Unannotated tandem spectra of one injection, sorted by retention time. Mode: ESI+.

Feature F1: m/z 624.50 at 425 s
221.0858/23; 266.9963/15; 281.0546/19; 355.0710/85; 356.0742/23; 357.0676/13; 359.0637/10; 610.1837/100; 611.1862/83; 612.1886/81; 613.1862/16; 618.2761/12; 619.3708/29; 622.3842/12

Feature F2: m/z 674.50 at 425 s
207.0298/35; 341.0197/40; 355.0673/94; 429.0865/100; 430.0873/36; 635.2958/37; 652.2869/42; 654.3170/55; 654.8149/32; 659.2992/30; 665.3041/47; 667.2934/30; 667.8444/38; 671.0319/45

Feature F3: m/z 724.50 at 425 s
534.7217/27; 608.5318/37; 700.6826/34; 700.8247/31; 701.6399/56; 712.3196/31; 713.6877/36; 714.3405/34; 715.4281/100; 715.7944/36; 715.9296/45; 716.4330/59; 717.3663/36; 722.0923/57

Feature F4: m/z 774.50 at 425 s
744.4207/64; 745.4016/64; 754.3947/70; 754.9212/86; 755.3847/78; 755.8846/73; 758.2230/100; 759.2256/62; 759.4094/54; 760.2186/91; 762.2025/54; 765.9565/60; 766.3653/70; 767.4474/54

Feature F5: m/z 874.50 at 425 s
701.5950/23; 758.4018/21; 783.4013/22; 862.1212/30; 862.9465/25; 863.4178/91; 863.9242/100; 864.3716/30; 864.4414/69; 864.9241/31; 865.9304/24; 866.4582/26; 868.5103/26; 868.9435/20

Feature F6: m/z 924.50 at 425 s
901.4285/27; 901.9629/76; 902.2269/32; 906.4556/55; 907.2722/32; 908.4679/26; 912.3983/38; 913.7835/42; 914.2617/30; 915.4492/38; 916.9341/38; 917.5233/100; 921.9688/30; 922.4357/38

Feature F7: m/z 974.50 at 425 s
284.0888/33; 882.4580/33; 953.4806/38; 954.4276/33; 958.4573/40; 958.5452/65; 959.5744/70; 963.5110/50; 967.4150/60; 968.4828/30; 969.0324/45; 970.4609/100; 970.9435/60; 971.9989/40

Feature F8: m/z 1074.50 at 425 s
1046.9326/51; 1050.5049/67; 1050.7245/51; 1050.9459/51; 1051.1304/56; 1051.3436/100; 1056.6880/56; 1058.5198/87; 1059.4778/56; 1060.4648/51; 1062.8871/51; 1064.5138/82; 1065.9138/49; 1070.0547/57

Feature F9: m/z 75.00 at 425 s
52.9999/7; 59.0497/100; 60.0448/12; 61.0376/8; 65.0381/4; 69.0437/14

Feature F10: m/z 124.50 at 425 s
58.0642/63; 59.0485/21; 59.0710/20; 61.0355/4; 65.0367/12; 73.0632/6; 77.0362/7; 91.0548/6; 104.1058/6; 105.0582/4; 114.0903/6; 118.0851/100; 120.0819/6; 121.0271/8

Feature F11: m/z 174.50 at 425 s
70.0653/25; 84.0812/22; 118.0863/36; 120.0818/20; 128.0511/100; 130.0847/40; 135.0434/33; 143.1192/23; 149.0251/69; 156.0815/29; 158.0957/29; 162.1149/62; 163.0419/21; 171.0818/25

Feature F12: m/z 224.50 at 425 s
59.0610/18; 115.0549/17; 118.0658/41; 128.0508/37; 130.0667/25; 143.0731/19; 144.0822/25; 146.0611/57; 156.0823/60; 170.0606/35; 184.0771/74; 188.0719/100; 189.0761/17; 202.0872/51

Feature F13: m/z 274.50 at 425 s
104.1074/9; 125.0005/5; 149.0242/100; 150.0279/10; 205.0885/8; 250.0949/5; 258.1118/13; 268.1047/10; 269.1079/5

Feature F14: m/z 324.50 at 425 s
89.0587/61; 98.9838/20; 112.8942/20; 133.0848/80; 177.1091/33; 197.9257/28; 246.1196/100; 283.1763/20; 297.1584/19; 301.1377/31; 305.1573/36; 317.1192/27; 319.1261/21; 321.1305/35

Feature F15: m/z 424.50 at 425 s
89.0619/33; 112.8968/40; 149.0248/67; 185.1158/39; 207.0324/55; 221.0821/100; 223.0867/32; 268.1112/82; 280.0927/48; 295.1015/64; 401.2443/71; 402.2607/43; 410.2370/55; 411.2224/42

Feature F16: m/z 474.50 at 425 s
221.0855/37; 281.0475/22; 295.1064/30; 341.0177/77; 342.0212/27; 343.0142/22; 369.1236/43; 370.1230/25; 429.0907/79; 430.0893/32; 431.0901/20; 445.1196/100; 446.1229/30; 447.1176/21

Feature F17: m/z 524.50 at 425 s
147.0684/23; 221.0906/17; 281.0535/100; 282.0518/33; 299.0651/13; 341.0255/17; 415.0410/24; 416.0440/21; 503.1098/30; 504.1119/13; 505.1065/23; 511.2937/13; 517.2679/16; 520.1519/21

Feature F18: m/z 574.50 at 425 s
221.0869/55; 223.0855/36; 344.1796/36; 371.1154/100; 421.1073/33; 552.2471/30; 553.2790/60; 553.7980/38; 555.3244/30; 556.2566/53; 557.2429/30; 558.1548/30; 562.3350/69; 563.2888/73

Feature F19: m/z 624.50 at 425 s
221.0846/19; 281.0566/13; 355.0699/100; 356.0738/19; 357.0729/18; 358.0636/9; 369.1313/9; 415.0269/13; 489.0568/11; 610.1890/94; 611.1902/65; 612.1822/65; 613.1860/26; 614.1838/18

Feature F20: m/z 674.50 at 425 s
221.0825/37; 267.0027/29; 341.0197/73; 355.0784/40; 429.0948/74; 430.0906/100; 431.0920/63; 495.8105/32; 549.2908/33; 651.1742/36; 654.3276/46; 655.3343/91; 661.2802/73; 669.0760/46

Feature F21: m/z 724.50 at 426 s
274.0864/40; 296.0616/39; 702.4306/63; 712.3803/57; 713.8624/50; 714.3156/50; 715.4299/97; 715.7845/100; 715.9377/93; 716.2171/82; 719.2833/64; 720.3935/93; 721.9486/78; 722.3886/71

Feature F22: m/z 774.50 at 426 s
281.0512/43; 754.9183/38; 755.4010/93; 755.8835/77; 756.3788/38; 756.8559/45; 757.3999/32; 758.2221/100; 759.2242/81; 760.2232/52; 760.4578/32; 762.3828/51; 765.9404/49; 767.3820/39

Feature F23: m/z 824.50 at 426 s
802.0740/31; 806.4314/44; 806.7385/35; 807.3621/35; 813.3912/53; 814.3657/40; 815.3926/47; 817.4127/31; 818.4151/35; 819.4092/47; 819.9064/80; 820.4021/100; 820.9127/80; 821.4208/65

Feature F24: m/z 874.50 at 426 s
806.7041/30; 852.1209/31; 855.0999/43; 858.4233/39; 862.2682/28; 862.4995/35; 863.4101/53; 863.9242/100; 864.9328/58; 867.4442/32; 867.9078/28; 868.9482/40; 869.4100/48; 870.0771/28

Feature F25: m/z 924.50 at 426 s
900.9301/64; 901.4390/93; 904.7694/52; 906.2643/76; 906.4551/82; 907.8134/52; 908.2535/81; 910.3896/70; 911.7663/41; 912.4391/88; 917.0701/53; 917.4905/53; 921.4681/41; 921.9868/100

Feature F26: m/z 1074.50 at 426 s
1047.1298/50; 1050.9274/100; 1051.5083/47; 1054.3174/53; 1054.5099/80; 1055.1310/60; 1055.2944/70; 1057.9340/60; 1062.3243/58; 1062.8682/85; 1064.4943/83; 1065.5502/58; 1066.9209/60; 1071.0194/81

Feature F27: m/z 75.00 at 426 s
53.0001/8; 59.0497/100; 60.0450/10; 61.0339/13; 69.0441/10; 70.0480/7

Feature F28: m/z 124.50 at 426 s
58.0657/73; 59.0482/28; 59.0730/21; 65.0394/15; 70.0654/10; 72.0802/8; 73.0633/9; 77.0394/7; 79.0556/11; 84.0457/8; 114.0922/6; 118.0855/100; 119.0875/9; 122.0918/7

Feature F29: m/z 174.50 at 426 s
70.0653/27; 84.0814/35; 101.0176/39; 118.0777/26; 120.0817/24; 128.0517/100; 129.0597/25; 133.0643/25; 135.0456/33; 149.0259/65; 156.0357/26; 157.0991/34; 162.1142/73; 163.0477/26

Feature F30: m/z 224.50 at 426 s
59.0608/19; 115.0553/16; 118.0658/43; 128.0497/42; 130.0657/33; 142.0660/22; 143.0724/17; 144.0812/26; 146.0607/64; 156.0815/82; 170.0604/35; 184.0759/89; 188.0710/100; 202.0856/46

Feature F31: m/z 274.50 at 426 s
104.1053/6; 149.0225/100; 150.0257/12; 205.0830/8; 221.0146/4; 250.0938/5; 258.1093/10; 268.1061/7

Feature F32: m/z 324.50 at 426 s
89.0594/57; 131.0715/25; 133.0837/100; 134.0577/24; 177.1113/45; 197.9263/24; 246.1254/96; 283.1724/28; 301.1402/43; 309.1862/23; 311.1522/29; 313.1765/22; 317.1146/25; 321.1313/39

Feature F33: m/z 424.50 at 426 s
149.0244/32; 185.1189/26; 207.0313/38; 221.0855/45; 268.1065/28; 295.1057/64; 341.0132/39; 385.1486/37; 401.2333/100; 403.1704/27; 407.1761/43; 409.2108/29; 411.2279/67; 415.0912/37

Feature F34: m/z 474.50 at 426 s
147.0663/28; 207.0281/23; 221.0831/44; 295.1050/24; 341.0158/92; 342.0169/35; 369.1253/35; 429.0950/62; 430.0870/31; 445.1194/100; 446.1277/49; 447.1219/41; 462.1426/23; 463.1499/21

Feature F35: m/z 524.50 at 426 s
147.0642/21; 281.0500/100; 282.0506/22; 283.0524/21; 295.0970/12; 326.9665/19; 341.0199/17; 415.0392/26; 503.1057/23; 504.1121/25; 516.2488/15; 519.1434/31; 520.1336/12; 521.1375/12

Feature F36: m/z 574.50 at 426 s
222.0878/60; 296.0952/73; 322.7117/67; 355.0645/80; 369.1119/71; 399.1591/85; 533.1600/61; 553.2740/56; 555.2579/62; 557.2018/76; 558.2602/100; 562.3216/50; 564.2589/76; 572.2000/63

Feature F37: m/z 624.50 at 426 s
221.0856/11; 281.0564/8; 355.0772/43; 356.0753/14; 357.0743/8; 371.1074/7; 610.1895/100; 610.2984/7; 611.1902/69; 612.1815/68; 613.1919/25; 614.2391/7; 618.8130/15; 619.3087/19

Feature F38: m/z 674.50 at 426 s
112.8958/60; 129.1042/33; 281.0527/28; 341.0270/100; 355.0749/89; 400.9797/33; 429.0933/83; 430.0879/76; 431.0883/32; 524.6056/27; 654.3043/48; 665.3293/36; 667.2826/27; 667.3452/48

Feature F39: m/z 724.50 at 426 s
701.3195/27; 701.6374/27; 706.3210/53; 706.9218/32; 707.3986/48; 713.3004/54; 715.4346/100; 715.9282/54; 716.4484/65; 717.6330/27; 718.3630/59; 719.3699/32; 721.3730/24; 722.6657/44

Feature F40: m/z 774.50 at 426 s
751.3558/30; 754.9005/31; 755.3880/31; 755.8882/51; 758.2325/100; 758.4185/38; 759.2208/47; 761.4161/52; 762.4236/28; 765.4272/26; 765.9431/26; 766.3340/42; 769.4176/25; 770.6520/46

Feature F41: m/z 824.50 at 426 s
804.3994/33; 806.4394/30; 809.1165/28; 809.4112/29; 812.4357/22; 812.7296/30; 812.9412/34; 814.4050/40; 816.3229/33; 819.9068/100; 820.4081/86; 820.8940/50; 821.4067/28; 822.3661/25

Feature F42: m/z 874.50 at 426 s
850.7760/28; 852.1755/26; 853.4777/28; 863.4222/100; 863.9158/100; 864.4171/60; 864.9275/34; 865.9453/31; 866.4619/28; 867.7789/25; 868.0951/40; 868.4160/25; 868.9464/33; 869.8560/28

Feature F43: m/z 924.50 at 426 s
900.7932/100; 902.3904/64; 902.9202/30; 905.9811/26; 906.4709/30; 907.2742/40; 909.4651/28; 912.7132/34; 917.4294/42; 917.5194/67; 918.4391/38; 919.4997/44; 920.3337/27; 922.0216/67

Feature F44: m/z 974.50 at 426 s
954.9117/41; 955.4736/38; 956.4849/100; 956.8297/85; 957.1776/62; 957.4830/70; 957.8078/60; 958.4601/35; 958.5679/56; 961.4830/39; 961.9796/38; 968.3542/47; 969.1424/35; 969.4731/49

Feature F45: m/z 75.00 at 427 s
53.0024/18; 56.0520/6; 58.0674/5; 59.0495/100; 60.0469/13; 61.0326/16; 69.0432/14

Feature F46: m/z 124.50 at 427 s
58.0663/74; 59.0505/24; 59.0727/22; 60.0492/7; 61.0349/7; 65.0392/15; 70.0660/8; 72.0811/12; 73.0662/7; 91.0532/10; 114.0923/15; 118.0880/100; 119.0864/13; 121.0309/17

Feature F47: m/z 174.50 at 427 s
70.0668/28; 84.0823/33; 101.0156/34; 103.0436/23; 118.0879/28; 128.0505/100; 130.0844/35; 133.0643/36; 135.0460/41; 149.0241/60; 156.0459/24; 162.1144/42; 163.0404/26; 170.0960/24

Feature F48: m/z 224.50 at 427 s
118.0645/34; 128.0491/35; 130.0646/24; 142.0644/16; 144.0803/23; 146.0591/58; 149.0218/16; 156.0806/77; 170.0597/33; 184.0749/80; 188.0705/100; 189.0720/19; 202.0856/46; 205.1570/17

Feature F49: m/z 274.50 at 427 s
104.1063/9; 121.0287/6; 149.0228/100; 150.0280/7; 205.0842/8; 258.1117/13; 268.1060/9

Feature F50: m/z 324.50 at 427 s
89.0609/100; 111.1174/27; 112.8973/38; 133.0871/65; 177.1108/39; 197.9297/33; 221.1404/36; 246.1269/56; 247.1276/24; 301.1456/29; 305.0811/24; 311.1414/31; 317.1165/24; 321.1368/77

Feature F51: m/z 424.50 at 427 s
112.8978/31; 147.0662/28; 149.0251/43; 207.0327/61; 221.0869/60; 268.1124/31; 295.1071/61; 297.1082/34; 341.0233/35; 401.2397/100; 409.2088/34; 410.2111/28; 411.2210/41; 415.0961/34

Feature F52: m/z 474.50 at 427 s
147.0638/8; 207.0290/6; 221.0869/7; 295.0969/6; 341.0161/13; 369.1252/6; 429.0822/12; 445.1154/25; 446.1205/11; 447.1194/8; 459.1665/6; 465.4618/100; 466.4681/37; 467.4706/7

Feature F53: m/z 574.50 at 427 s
112.8981/63; 114.8954/41; 219.0588/34; 221.0870/49; 222.0874/34; 223.0903/49; 296.1110/43; 371.0978/32; 535.2230/57; 552.2284/100; 553.2635/92; 555.2247/35; 556.9631/31; 557.2764/39

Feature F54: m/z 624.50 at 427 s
221.0845/20; 281.0562/11; 355.0740/69; 356.0729/29; 357.0678/20; 606.3092/11; 610.1959/100; 611.1875/60; 612.1873/54; 612.3942/11; 613.1843/19; 618.8080/21; 619.3201/28; 620.3599/9

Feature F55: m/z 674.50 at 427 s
147.0662/17; 221.0833/31; 281.0395/15; 295.1078/17; 322.0347/16; 341.0166/58; 342.0121/49; 355.0667/23; 357.0696/26; 429.0856/100; 430.0889/45; 585.2831/17; 654.3133/40; 657.3408/27

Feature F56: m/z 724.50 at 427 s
697.7115/29; 705.1470/29; 705.3420/43; 706.3757/99; 709.2778/43; 715.4266/44; 715.9389/54; 716.4457/44; 717.3646/34; 717.8746/100; 718.2991/24; 718.3708/56; 721.5275/37; 722.0878/44

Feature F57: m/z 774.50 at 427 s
112.8940/43; 114.8916/44; 281.0482/50; 425.9200/45; 746.8734/60; 753.9005/51; 755.3931/68; 757.3889/52; 757.9559/51; 758.2325/95; 759.2114/69; 761.4065/52; 763.3659/69; 765.9673/100

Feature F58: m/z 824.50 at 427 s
807.0867/25; 810.8978/19; 811.4270/19; 812.3777/21; 815.4060/19; 817.9396/19; 819.0582/30; 819.3732/30; 819.9058/100; 820.4057/90; 820.7260/23; 820.9083/44; 821.4214/44; 822.4178/23

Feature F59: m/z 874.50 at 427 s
851.9315/33; 852.4412/45; 854.9101/29; 855.7656/44; 856.4291/29; 857.4088/36; 863.4137/100; 863.9345/99; 864.3557/30; 864.4304/64; 865.4479/49; 870.7844/35; 871.0993/36; 872.9479/36

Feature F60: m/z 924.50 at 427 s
901.4636/69; 902.3733/52; 906.4270/86; 907.2294/56; 907.4493/100; 908.2684/52; 910.4962/60; 915.8861/53; 915.9612/78; 917.5090/78; 918.5472/96; 920.9662/66; 921.4233/83; 921.7764/52

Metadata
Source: Homo sapiens
Acquired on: TripleTOF 5600+
Method: SWATH positive mode
Material: serum
Clinical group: NASH without carcinoma
Title: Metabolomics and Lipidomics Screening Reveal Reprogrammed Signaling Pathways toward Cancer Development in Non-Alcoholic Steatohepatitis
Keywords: NASH, HCC, Cancer, Metabolomics
MassIVE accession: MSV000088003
